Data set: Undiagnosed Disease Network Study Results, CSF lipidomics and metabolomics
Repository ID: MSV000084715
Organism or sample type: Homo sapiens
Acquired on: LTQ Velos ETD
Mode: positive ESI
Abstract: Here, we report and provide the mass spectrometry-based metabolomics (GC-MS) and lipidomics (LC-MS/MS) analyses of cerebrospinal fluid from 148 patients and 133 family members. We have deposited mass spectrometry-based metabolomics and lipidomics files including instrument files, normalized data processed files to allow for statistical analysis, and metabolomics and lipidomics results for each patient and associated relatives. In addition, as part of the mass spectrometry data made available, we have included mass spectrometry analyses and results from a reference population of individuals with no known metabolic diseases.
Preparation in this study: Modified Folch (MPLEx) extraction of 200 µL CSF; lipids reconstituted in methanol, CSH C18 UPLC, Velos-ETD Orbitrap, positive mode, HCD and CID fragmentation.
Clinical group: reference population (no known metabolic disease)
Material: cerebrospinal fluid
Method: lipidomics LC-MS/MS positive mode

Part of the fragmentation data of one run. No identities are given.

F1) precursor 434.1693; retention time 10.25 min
strong (>30%): 417.1503 385.0736 237.0556
medium (5-30%): 416.4083 415.4022 375.2281 349.0681
weak (<5%): 405.9638 398.3983 393.1309 376.2274 374.1559 370.3616 350.0102 323.0326 141.1203 133.0997

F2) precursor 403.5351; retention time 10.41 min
strong (>30%): 385.4684 270.2657 103.0358
medium (5-30%): 386.1317 269.2281 175.1877 174.1124 126.1423 104.0969
weak (<5%): 345.1263 344.0027 342.9703 329.2133 271.3000 142.1745 138.1546 137.1174 94.1191

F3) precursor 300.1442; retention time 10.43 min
strong (>30%): 300.1466 283.3107
medium (5-30%): 282.2563
weak (<5%): 264.1065 258.2307 255.3220 254.2001 242.8703 241.0872 240.1262 230.1045 214.9084 195.1962 194.2396 188.0900 187.1743 135.0846 110.9542

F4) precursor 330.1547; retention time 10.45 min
strong (>30%): 313.2152 312.3755 269.9871 268.1944 186.0686
medium (5-30%): 294.1609 288.9215 286.3511 282.0540 273.1007 272.1882 270.8636 245.0051 238.1617 207.2566 187.0970 176.1276 145.1316

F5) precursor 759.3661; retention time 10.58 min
strong (>30%): 701.3128 645.2509 219.1743
medium (5-30%): 703.2576 691.3333 635.2703 617.2169 589.1824 579.2061 541.3032 506.2355 505.2356 408.2635 407.2584 387.1501 374.2027 220.1772
weak (<5%): 281.0500

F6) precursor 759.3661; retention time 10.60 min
strong (>30%): 701.3969
medium (5-30%): 703.4199 691.3021 505.2833
weak (<5%): 741.5956 740.7160 702.3385 700.7856 699.4205 674.5518 540.3426 506.2313 374.2920 219.1863

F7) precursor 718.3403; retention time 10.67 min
strong (>30%): 701.3920
medium (5-30%): 700.2965 645.3154 191.1701
weak (<5%): 644.3323 533.1909 532.0937 192.1064

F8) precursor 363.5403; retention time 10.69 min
strong (>30%): 345.3929 247.1810 195.1421
medium (5-30%): 327.3495 323.0037 307.1140 305.1505 304.2232 303.1050 279.0472 265.2040 257.2784 251.1554 248.1006 221.0387 177.2050 151.1064 149.0663

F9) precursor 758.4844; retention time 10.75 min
strong (>30%): 505.2131
medium (5-30%): 741.5428 740.5793 726.1514 702.4198 701.4337 700.4268 699.3071 698.5811 690.1779 674.1746 673.1893 655.4318 539.3738 503.1857 374.1460 281.0649 219.0468

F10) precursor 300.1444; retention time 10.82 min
strong (>30%): 283.3341 282.1814
medium (5-30%): 257.3079 255.2779 241.0192 214.9329 200.9939 114.0678
weak (<5%): 278.3319 268.1596 265.1521 258.9589 244.1635 230.0887 225.2474 107.1153 96.1001 81.1024

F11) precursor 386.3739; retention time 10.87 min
strong (>30%): 369.2611 368.2731 350.3170 331.2030 327.2419 326.2284
medium (5-30%): 354.1658 351.3770 344.1952 328.3428 310.3852 302.2542 300.9045 294.3227 271.1951 198.9056 133.1461 120.1380

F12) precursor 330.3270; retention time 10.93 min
strong (>30%): 313.2667 312.2631
weak (<5%): 186.1361

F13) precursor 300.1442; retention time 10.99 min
strong (>30%): 283.2854 282.1227
medium (5-30%): 273.2476 271.1571 270.2451 268.1976 267.2325 240.9536 240.1879 212.1660 210.1228 168.1783 156.1692 137.1157 111.1366 101.1262
weak (<5%): 257.0461 244.1575

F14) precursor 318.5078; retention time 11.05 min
strong (>30%): 127.1395 111.1470
medium (5-30%): 300.1834 222.2502 159.1334 150.1044 142.1862 96.1085 79.0711

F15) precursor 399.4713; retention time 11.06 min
strong (>30%): 299.1304
medium (5-30%): 382.2413 381.2063 376.4189 359.0696 255.1506 199.0980
weak (<5%): 363.2575 353.3323 343.1179 341.3116 339.2145 300.1083 296.2941 273.2159 269.1776 128.9807 115.0142

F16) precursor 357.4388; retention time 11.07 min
strong (>30%): 357.4392
medium (5-30%): 356.4323
weak (<5%): 357.3698 357.3488 357.3289 357.3084 357.2877 357.1467 356.3511

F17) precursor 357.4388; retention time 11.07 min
strong (>30%): 339.2051 311.3043 310.3580 297.1797

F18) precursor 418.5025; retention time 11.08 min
strong (>30%): 377.4591 376.4541 98.9752

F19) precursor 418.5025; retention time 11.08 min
strong (>30%): 358.4377
medium (5-30%): 376.3127 359.3989
weak (<5%): 377.3171

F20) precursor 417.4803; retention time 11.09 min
strong (>30%): 417.4825
medium (5-30%): 376.4563 357.4369 98.9752
weak (<5%): 375.4417 361.1049 358.3714 358.3520 358.3309 358.3113 357.1468 283.2637 174.1491

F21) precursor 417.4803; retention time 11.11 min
strong (>30%): 376.4232
medium (5-30%): 399.3451 375.3099 361.1573 356.6725
weak (<5%): 400.3392 381.0180 377.4138 305.2347 283.2649

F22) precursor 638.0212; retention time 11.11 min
strong (>30%): 582.2460 581.2421 525.1811
medium (5-30%): 526.1838 469.1169 394.0897 393.0864 337.0228 279.0565 262.0485 261.0436
weak (<5%): 470.1079 429.0227 358.4393 317.6658 280.0576 259.8757 147.1153

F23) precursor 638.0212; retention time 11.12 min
strong (>30%): 582.1721 581.1604
weak (<5%): 629.1573 620.4175 582.8224 526.1553 525.1660

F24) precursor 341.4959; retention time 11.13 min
strong (>30%): 324.3225 323.2414 299.3559 285.2699 281.1263 267.2154
medium (5-30%): 339.3727 325.1794 307.3732 306.2227 305.0279 295.1541 253.2574 210.1358 137.1190 108.9802 97.1121 74.0970

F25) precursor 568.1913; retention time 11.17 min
strong (>30%): 355.0695 281.0512 237.0794 223.0638 149.0459
medium (5-30%): 448.6896 370.4359 316.1968 299.0600 292.9464 257.0624 206.7628 183.1038 172.8428 129.1617

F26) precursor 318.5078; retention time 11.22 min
strong (>30%): 312.9232 278.2851 126.0876 124.1041 122.1403 110.1514 107.9445
medium (5-30%): 300.2624 258.1356 219.2133 142.1376 92.0835

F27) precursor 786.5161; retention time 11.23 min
strong (>30%): 769.4437 741.3806 728.1657 726.0863 704.6005 701.1980 568.1675 533.2462 350.2235
medium (5-30%): 768.5096 729.9962 728.9452 726.9209 705.2149 702.1973 670.8893 629.5389 374.1497

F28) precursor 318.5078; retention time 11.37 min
strong (>30%): 316.2729 284.2320 263.0276 261.2585 257.0597 235.2827 229.2410 172.1931 132.9207 91.1238

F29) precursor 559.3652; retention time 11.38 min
strong (>30%): 542.4651 541.4122 523.4946 503.2271
medium (5-30%): 540.3109 521.3070 517.4299 501.2558 499.4131 481.2806 473.9252 459.1029 447.2784 435.3180 425.5142 337.0760 309.3396 165.0621

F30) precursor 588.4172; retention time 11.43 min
strong (>30%): 571.3584 570.4106 569.3293 552.3646 530.1754 503.7046 502.8903 501.4105
medium (5-30%): 556.4499 553.4902 551.4501 550.4907 531.0736 529.2114 528.2698 500.7628 483.2915 445.1213

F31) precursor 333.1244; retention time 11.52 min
strong (>30%): 277.0233
weak (<5%): 315.2095 277.9093

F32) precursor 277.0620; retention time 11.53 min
strong (>30%): 277.0609 259.2572 235.1622 219.1284
medium (5-30%): 260.1841 235.9961 221.1843 218.2378 216.7847 202.9555 172.1892 171.1135 164.1289 163.1044 151.0997 150.1985 149.1466
weak (<5%): 139.1267

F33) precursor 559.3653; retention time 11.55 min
strong (>30%): 503.1599
medium (5-30%): 541.2786
weak (<5%): 542.3829 523.5092

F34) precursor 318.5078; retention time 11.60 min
strong (>30%): 175.1223 127.1284 95.1083
medium (5-30%): 300.1082 205.1110 159.1626 110.1454 108.1478 79.0952
weak (<5%): 275.9912 258.0579 165.0872 128.0323 126.1583

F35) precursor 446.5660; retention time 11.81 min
strong (>30%): 147.0757
medium (5-30%): 128.0661 104.0651
weak (<5%): 146.0850 105.0608

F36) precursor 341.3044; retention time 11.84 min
strong (>30%): 285.2737 267.2433 109.0953 97.1035 95.0908
medium (5-30%): 249.2688 151.1955 137.0893 125.1499 123.1128 111.1075 85.1127 83.1079 81.0795
weak (<5%): 229.2599 179.2197 165.1761 99.1235

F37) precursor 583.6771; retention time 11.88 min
strong (>30%): 566.5098 565.5087 551.3544 547.1664 527.2806 525.6144 524.8222 523.3331 509.1708 499.1500 498.2473 493.4802 219.2186
medium (5-30%): 574.3495 553.1685 548.3475 526.3020 443.2205

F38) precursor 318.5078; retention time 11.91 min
strong (>30%): 127.1648 111.1184
medium (5-30%): 301.1207 300.2196 285.9535 276.1166 266.2257 259.1631 258.1480 238.2493 232.9103 217.1210 215.1352 214.2654 202.0933 201.0813 123.1608 111.9875

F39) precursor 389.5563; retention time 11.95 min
strong (>30%): 89.0888
weak (<5%): 90.0935

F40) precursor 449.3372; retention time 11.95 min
strong (>30%): 148.1022 147.0988
medium (5-30%): 128.0822
weak (<5%): 438.4166 417.4123 417.0527 355.8126 271.0482 171.0539 159.8675 115.0007

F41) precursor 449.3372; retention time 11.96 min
strong (>30%): 431.3445 147.1598
medium (5-30%): 441.4048 433.2787 393.1120 391.9908 391.0566 389.2675 386.0319 364.9767 322.3217 317.0774 309.3757 306.2494 291.2145 290.1750 142.1500 100.0118

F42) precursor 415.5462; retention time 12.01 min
strong (>30%): 115.0477

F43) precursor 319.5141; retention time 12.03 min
strong (>30%): 301.2791
medium (5-30%): 263.2125 249.2682 235.2664 221.2465 219.2466 205.1930 165.1382 163.0826 149.0878 137.0783 123.1150 121.1452 109.0874 95.0815 81.0759
weak (<5%): 207.1833 179.1667

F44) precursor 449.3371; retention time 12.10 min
strong (>30%): 449.3342 431.2792 393.2592 389.2970
medium (5-30%): 432.1644 403.4230 396.3131 391.3563 390.3295 381.0874 364.8032 363.9362 337.2766 309.2654 291.2051 290.1614 289.2213 142.1546

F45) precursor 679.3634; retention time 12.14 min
strong (>30%): 662.5275 661.5345
medium (5-30%): 665.8934 664.2549 633.5340 623.1976 621.3910 619.3400 618.5237 594.3954 593.6655 566.0719 563.5956 535.2924 467.3909 437.2604 373.2254
weak (<5%): 559.5932

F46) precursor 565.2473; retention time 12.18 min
strong (>30%): 509.1599
medium (5-30%): 453.1135 335.1275 279.1005 271.1882
weak (<5%): 241.1725 215.1317

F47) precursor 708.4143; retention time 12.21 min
strong (>30%): 691.6322 623.3997 622.3627 621.3401 408.3708
medium (5-30%): 697.1490 690.3806 685.2019 682.6965 654.3691 651.2665 648.4154 620.3408 602.5547 589.6604 587.1215 560.2972 306.8493

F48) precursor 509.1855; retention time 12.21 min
strong (>30%): 453.1328
medium (5-30%): 509.1802 460.1486 279.1273 223.0215
weak (<5%): 397.0523 238.0848 237.0752

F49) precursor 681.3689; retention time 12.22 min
strong (>30%): 622.3511
medium (5-30%): 663.4250 639.3529 623.3347 621.5440 596.2081
weak (<5%): 673.0662 644.6997 625.4116 612.6079 585.1252 563.2058 553.6071

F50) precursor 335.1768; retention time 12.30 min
strong (>30%): 279.0708 271.1306 243.1397
medium (5-30%): 281.1057 277.1054 222.9792 215.1709 213.1209
weak (<5%): 317.2712 305.2269 269.2780 249.1010 205.0330 193.1023

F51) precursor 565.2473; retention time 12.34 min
strong (>30%): 509.1677
medium (5-30%): 453.1218 335.1537 279.1439 271.1710
weak (<5%): 509.7696 241.1784 215.1098

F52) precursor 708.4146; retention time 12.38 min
strong (>30%): 691.3574 690.1306 651.0433 650.2202 648.3530 623.2371
medium (5-30%): 699.3983 682.5427 673.2653 672.0477 669.1938 666.7899 649.4534 647.3351 627.2355 624.2026 622.3890 621.2358

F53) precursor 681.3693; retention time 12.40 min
strong (>30%): 681.3749 672.9275 663.3975 622.4348 621.2896
medium (5-30%): 664.2043 645.2806 642.9558 623.4363 618.6006 599.3381 596.3228 591.7059 547.2751 519.4985 466.7020 317.3148 262.2170

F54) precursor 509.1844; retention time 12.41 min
strong (>30%): 453.0541
medium (5-30%): 460.1424 396.9704 279.0428 223.0214
weak (<5%): 449.1422

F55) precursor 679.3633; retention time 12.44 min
strong (>30%): 662.4131 661.3992
medium (5-30%): 643.1313 623.2886 621.3744 619.3578 618.5760 603.7969 597.5986 594.8284 594.0038 551.2924 504.3987 493.1267
weak (<5%): 645.4064 493.9034 395.2978 309.2767

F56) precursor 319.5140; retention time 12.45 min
strong (>30%): 301.2592
medium (5-30%): 277.1936 263.1143 235.2493 221.2467 219.2643 151.1068 137.1519 123.0867 121.0816 109.1428 95.0600 81.0980
weak (<5%): 259.2495 249.2322 193.1364 191.1162 163.1707

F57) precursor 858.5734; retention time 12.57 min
strong (>30%): 840.3199 815.0691 800.8349 800.1701 799.2532 798.3488 781.6582 774.0084 773.0994 768.4737 721.3679
medium (5-30%): 841.4403 823.1747 815.6859 809.5935 801.5272 782.9362 720.3669

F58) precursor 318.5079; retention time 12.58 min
strong (>30%): 111.1481 110.1422 95.1195
medium (5-30%): 207.1892 180.8960 179.1712 171.2137

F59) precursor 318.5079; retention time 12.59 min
strong (>30%): 301.2330 300.1783 207.1330 127.1341 95.1096
medium (5-30%): 309.3345 302.1525 263.1458 259.9948 259.0035 258.1316 233.1098 221.1663 189.2281 175.2046 153.1991 109.9004 108.1330

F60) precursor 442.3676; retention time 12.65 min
strong (>30%): 442.3741 357.1472
medium (5-30%): 424.3603 411.6953 385.1790 384.3427 382.2639 314.7138 238.1655 166.1469 161.0852 111.0507
weak (<5%): 108.1251

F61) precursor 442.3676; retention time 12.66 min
strong (>30%): 425.3583 424.2955 384.9946 382.3441 369.2339 357.1456 313.1642
medium (5-30%): 406.2388 399.2620 384.1294 383.2892 368.2909 367.1180 358.2281 354.3549 329.2046 306.2411 257.2494

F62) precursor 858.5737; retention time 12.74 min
strong (>30%): 840.4753 822.2867 814.3419 800.6777 799.3796 781.5519 774.0072 773.0275 721.6724
medium (5-30%): 826.5632 802.6622 797.7165 776.2467 756.9250 742.9661 742.1346 739.6484 640.4720

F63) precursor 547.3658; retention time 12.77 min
strong (>30%): 530.3353 529.2980 210.1706
medium (5-30%): 538.6006 517.4120 511.3905 510.6621 506.5631 504.9330 489.1055 487.1988 473.1859 462.9751 393.3761 329.2167 237.2306 227.1628
weak (<5%): 461.6680

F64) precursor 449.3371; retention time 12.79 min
strong (>30%): 433.7837 367.9463 357.6768 220.2397 188.8494 128.9538 123.1167 121.8350 109.1007

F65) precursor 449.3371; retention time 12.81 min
strong (>30%): 432.1648 431.2495 291.1523
medium (5-30%): 417.3130 412.8754 405.0064 393.1288 391.0945 390.1515 389.0887 364.8355 363.8477 309.0233 290.2917 289.1331 282.2537 142.1688 141.0320

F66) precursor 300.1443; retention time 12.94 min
strong (>30%): 283.3141
medium (5-30%): 272.1909 264.8558 259.1310 256.1559 252.0018 244.2838 242.2050 241.1487 239.8554 214.8548 151.1911 111.0665
weak (<5%): 284.3464 264.0126 257.1099 204.2396 165.0227

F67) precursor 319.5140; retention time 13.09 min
strong (>30%): 301.2843
medium (5-30%): 287.2569 275.1360 263.1910 261.1997 260.0919 259.1384 235.1543 219.2549 207.1638 151.1354 149.1894 121.1527 111.0185 81.1133
weak (<5%): 277.0387 205.1056 137.1677

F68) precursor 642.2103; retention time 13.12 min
strong (>30%): 355.0701 237.0800
medium (5-30%): 382.4150 359.0296 341.0189 299.0605 285.0096 281.0514 266.9987 254.1845 247.7933 223.0637 161.0774 142.1729 103.9311 94.9614

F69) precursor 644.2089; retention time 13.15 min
strong (>30%): 357.0684 355.0694 281.0492 237.0796 133.0869
medium (5-30%): 626.2250 544.2696 435.7433 362.9694 361.1689 343.0229 323.9713 288.1745 285.0106 187.9625 174.9156 154.0336 138.1790

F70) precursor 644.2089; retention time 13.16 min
strong (>30%): 595.1089
medium (5-30%): 627.4927 609.0831 593.8859 558.9419 447.0876 373.0958 372.0840 371.0718 357.0454 355.0732 223.0256
weak (<5%): 586.2864 579.1729 446.2425 445.1069 356.0886 225.0965

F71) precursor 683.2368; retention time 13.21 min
strong (>30%): 665.1668 647.7115 627.3360 625.4778 624.7163 622.9581 598.9379 597.9825
medium (5-30%): 674.8941 666.1855 651.4451 646.8386 645.3869 639.6408 638.6870 623.5746 619.9393 543.1060

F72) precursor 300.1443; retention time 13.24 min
strong (>30%): 283.2115 255.1727 242.1993 240.9925 226.1604
medium (5-30%): 281.2422 272.2661 263.9949 257.9868 245.0986 243.3011 240.0447 227.1143 212.0843 201.0719 182.1576 168.1060 161.0687

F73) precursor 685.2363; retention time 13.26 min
strong (>30%): 668.5610 667.4592 627.0956 625.0366 600.1160
medium (5-30%): 649.6813 648.9839 628.0383 611.0560 603.3004 600.9243 591.4399 569.5535 468.4313 467.4104 440.4442 439.4448 430.1664

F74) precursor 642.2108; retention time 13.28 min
strong (>30%): 355.0705 237.0804
medium (5-30%): 596.4333 554.2929 417.2122 414.9320 355.8738 281.0533 223.0639 122.9934
